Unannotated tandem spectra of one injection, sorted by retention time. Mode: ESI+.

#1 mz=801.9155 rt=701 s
115.0774 / 34%
117.0930 / 74%
175.1364 / 89%
233.1771 / 61%
291.2165 / 30%
313.2034 / 43%
389.2561 / 74%
447.2977 / 100%
496.3412 / 39%
505.3378 / 78%
506.3428 / 30%
554.3810 / 35%
563.3920 / 69%
583.8985 / 28%
621.4218 / 34%
641.4400 / 30%
651.4303 / 35%
679.4683 / 71%
680.4840 / 39%
737.5095 / 51%
738.5228 / 28%
795.5571 / 69%

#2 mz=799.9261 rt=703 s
117.0931 / 100%
157.1223 / 38%
175.1357 / 94%
186.1260 / 33%
233.1777 / 95%
291.2187 / 29%
313.2043 / 29%
331.2110 / 39%
389.2550 / 69%
409.2737 / 24%
447.2989 / 90%
467.3219 / 29%
496.3385 / 30%
505.3394 / 65%
563.3818 / 36%
621.4324 / 52%
622.4310 / 25%
679.4724 / 40%
737.5135 / 58%
738.5053 / 24%
795.5639 / 77%
796.5524 / 27%

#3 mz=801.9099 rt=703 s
115.0758 / 36%
117.0943 / 88%
157.1237 / 38%
175.1366 / 100%
186.1259 / 65%
233.1803 / 94%
291.2224 / 44%
313.2018 / 38%
371.2453 / 48%
389.2568 / 96%
409.2701 / 57%
447.3011 / 84%
496.3335 / 39%
496.8385 / 52%
505.3429 / 82%
563.3843 / 79%
612.4180 / 46%
621.4246 / 90%
679.4711 / 86%
737.5170 / 73%
795.5568 / 68%
796.5637 / 38%

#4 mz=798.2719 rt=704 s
115.0772 / 40%
117.0927 / 92%
157.1225 / 43%
175.1361 / 80%
233.1768 / 100%
291.2270 / 29%
331.2121 / 29%
371.2419 / 27%
389.2576 / 77%
447.2990 / 71%
448.3011 / 24%
496.3342 / 26%
505.3448 / 67%
525.3582 / 27%
563.3890 / 61%
583.4017 / 27%
621.4269 / 44%
679.4683 / 31%
680.4734 / 27%
737.5107 / 78%
738.5173 / 33%
795.5593 / 62%

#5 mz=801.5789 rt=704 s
117.0920 / 88%
157.1235 / 40%
175.1357 / 76%
186.1276 / 46%
233.1776 / 100%
291.2225 / 33%
313.2077 / 37%
380.2577 / 38%
389.2585 / 80%
438.2904 / 50%
447.3001 / 100%
467.3124 / 42%
496.3307 / 31%
505.3395 / 89%
525.8572 / 41%
563.3851 / 68%
621.4240 / 53%
679.4774 / 64%
680.4774 / 41%
737.5134 / 65%
795.5580 / 71%
796.5582 / 34%

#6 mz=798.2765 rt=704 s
108.0885 / 19%
117.0941 / 65%
157.1239 / 28%
175.1350 / 100%
233.1777 / 97%
291.2167 / 44%
331.2107 / 21%
371.2461 / 27%
389.2560 / 44%
429.2917 / 23%
447.2983 / 65%
467.3144 / 21%
496.3369 / 28%
505.3420 / 51%
506.3419 / 23%
563.3857 / 41%
564.3893 / 24%
621.4266 / 40%
679.4726 / 48%
737.5083 / 56%
795.5523 / 54%
796.5620 / 21%

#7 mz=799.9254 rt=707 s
115.0772 / 37%
117.0929 / 84%
157.1227 / 38%
175.1351 / 75%
186.1241 / 34%
233.1774 / 100%
291.2210 / 34%
371.2460 / 31%
389.2567 / 67%
409.2720 / 39%
438.2924 / 38%
447.2994 / 84%
467.3136 / 36%
496.3347 / 51%
505.3396 / 75%
563.3833 / 77%
564.3857 / 27%
583.3993 / 27%
621.4304 / 56%
679.4694 / 63%
737.5109 / 61%
795.5530 / 69%

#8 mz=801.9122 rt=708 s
117.0922 / 53%
175.1357 / 74%
186.1288 / 39%
233.1782 / 66%
313.2043 / 30%
380.2506 / 32%
389.2567 / 74%
409.2712 / 50%
438.2910 / 35%
447.2981 / 100%
467.3119 / 39%
496.3346 / 47%
505.3422 / 68%
525.3580 / 31%
554.3796 / 27%
563.3813 / 57%
621.4268 / 69%
679.4678 / 56%
737.5102 / 67%
738.5138 / 28%
795.5558 / 61%
796.5614 / 31%

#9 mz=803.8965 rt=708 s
117.0926 / 30%
186.1260 / 29%
233.1768 / 28%
313.2032 / 30%
380.2509 / 34%
389.2560 / 51%
438.2941 / 40%
447.2998 / 78%
467.3145 / 47%
496.3375 / 37%
496.8387 / 46%
505.3416 / 32%
525.3538 / 52%
525.8563 / 27%
554.3779 / 35%
563.3817 / 33%
583.3976 / 37%
621.4274 / 27%
679.4674 / 36%
737.5076 / 46%
795.5590 / 40%
803.9012 / 100%

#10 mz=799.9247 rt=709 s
115.0761 / 28%
117.0915 / 73%
157.1236 / 46%
175.1349 / 100%
186.1259 / 49%
233.1782 / 80%
291.2192 / 27%
313.2040 / 29%
389.2558 / 59%
438.2902 / 28%
447.2997 / 97%
467.3156 / 36%
496.3335 / 34%
505.3406 / 70%
525.3547 / 35%
554.3808 / 30%
563.3829 / 78%
621.4222 / 73%
679.4672 / 67%
737.5120 / 56%
795.5573 / 63%
796.5557 / 30%

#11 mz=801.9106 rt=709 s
117.0931 / 55%
175.1334 / 79%
186.1261 / 39%
233.1774 / 51%
291.2198 / 32%
313.2022 / 32%
371.2438 / 30%
389.2536 / 62%
409.2692 / 43%
438.2917 / 44%
447.2976 / 100%
467.3131 / 54%
467.8175 / 33%
496.3332 / 37%
505.3421 / 81%
525.3546 / 39%
563.3822 / 83%
621.4266 / 63%
679.4688 / 71%
737.5076 / 70%
738.5142 / 30%
795.5557 / 68%

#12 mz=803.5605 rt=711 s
117.0927 / 29%
186.1252 / 26%
233.1752 / 22%
389.2539 / 34%
409.2719 / 27%
438.2917 / 27%
447.2982 / 36%
467.3109 / 35%
496.3342 / 23%
496.8365 / 24%
505.3400 / 33%
525.3563 / 35%
554.3788 / 28%
563.3805 / 27%
583.3976 / 20%
583.9007 / 19%
621.4231 / 23%
679.4666 / 29%
737.5093 / 32%
738.5121 / 21%
795.5547 / 28%
803.5646 / 100%

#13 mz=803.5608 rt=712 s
117.0923 / 25%
175.1338 / 29%
313.2016 / 24%
380.2503 / 20%
389.2558 / 44%
409.2677 / 28%
438.2938 / 36%
438.7921 / 20%
447.2976 / 40%
467.3118 / 38%
467.8155 / 20%
496.3339 / 33%
505.3377 / 32%
525.3519 / 27%
563.3815 / 23%
583.3973 / 20%
612.4161 / 22%
621.4283 / 34%
679.4700 / 31%
737.5120 / 28%
795.5531 / 35%
803.5612 / 100%

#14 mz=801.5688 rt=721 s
115.0754 / 40%
117.0924 / 87%
157.1245 / 36%
175.1353 / 57%
186.1229 / 38%
233.1746 / 52%
371.2400 / 42%
389.2545 / 81%
409.2678 / 34%
438.2868 / 41%
447.2939 / 100%
496.3277 / 57%
496.8335 / 34%
505.3353 / 67%
525.3551 / 52%
554.3705 / 37%
563.3861 / 69%
583.3892 / 39%
621.4204 / 91%
679.4573 / 73%
737.5177 / 63%
795.5443 / 63%

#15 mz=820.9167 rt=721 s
117.0925 / 27%
157.1218 / 26%
175.1355 / 40%
233.1759 / 71%
291.2176 / 26%
313.2041 / 26%
389.2549 / 54%
409.2718 / 23%
438.2895 / 46%
447.2942 / 100%
467.3078 / 35%
467.8088 / 23%
505.3376 / 41%
525.3575 / 31%
554.3763 / 40%
563.3747 / 29%
621.4186 / 31%
622.4260 / 28%
670.4564 / 39%
679.4669 / 35%
737.5040 / 36%
795.5404 / 52%

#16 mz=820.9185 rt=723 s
117.0925 / 85%
175.1347 / 48%
186.1221 / 36%
233.1754 / 44%
291.2195 / 34%
313.2009 / 46%
371.2448 / 44%
389.2599 / 38%
409.2709 / 39%
447.2939 / 100%
467.3115 / 54%
496.3318 / 62%
496.8264 / 42%
505.3373 / 67%
525.3525 / 35%
563.3799 / 62%
583.3895 / 37%
583.8961 / 46%
621.4185 / 83%
679.4635 / 45%
737.5064 / 41%
795.5465 / 50%

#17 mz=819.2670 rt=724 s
117.0918 / 44%
175.1343 / 41%
233.1747 / 53%
313.1974 / 29%
331.2127 / 30%
389.2524 / 66%
409.2695 / 50%
438.2906 / 37%
438.7892 / 30%
447.2941 / 100%
467.3069 / 65%
496.3328 / 53%
496.8339 / 31%
505.3395 / 65%
554.3779 / 32%
563.3788 / 57%
583.3928 / 28%
612.4118 / 39%
621.4155 / 37%
679.4587 / 46%
737.5040 / 73%
795.5448 / 38%

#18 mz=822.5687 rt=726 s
389.2530 / 5%
409.2663 / 6%
447.2936 / 6%
467.3101 / 5%
467.8140 / 4%
496.3299 / 7%
496.8329 / 4%
505.3347 / 4%
525.3467 / 6%
554.3754 / 5%
583.3900 / 5%
612.4158 / 4%
621.4188 / 5%
679.4675 / 4%
737.5024 / 4%
795.5438 / 4%
819.5467 / 4%
819.8035 / 5%
820.0424 / 6%
820.2994 / 7%
820.8021 / 3%
822.5681 / 100%

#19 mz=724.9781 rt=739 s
582.0148 / 11%
602.0105 / 5%
663.9426 / 5%
681.9540 / 10%
683.9503 / 22%
684.9582 / 4%
685.9470 / 8%
701.9619 / 100%
702.9652 / 11%
703.9565 / 45%
711.9516 / 12%

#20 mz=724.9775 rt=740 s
582.0098 / 9%
602.0199 / 6%
637.9542 / 5%
663.9464 / 6%
681.9574 / 15%
683.9501 / 24%
684.9612 / 6%
685.9506 / 6%
701.9619 / 100%
702.9661 / 15%
703.9590 / 52%
711.9545 / 16%
713.9569 / 7%
724.9796 / 7%

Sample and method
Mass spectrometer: impact
Run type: blank
Method: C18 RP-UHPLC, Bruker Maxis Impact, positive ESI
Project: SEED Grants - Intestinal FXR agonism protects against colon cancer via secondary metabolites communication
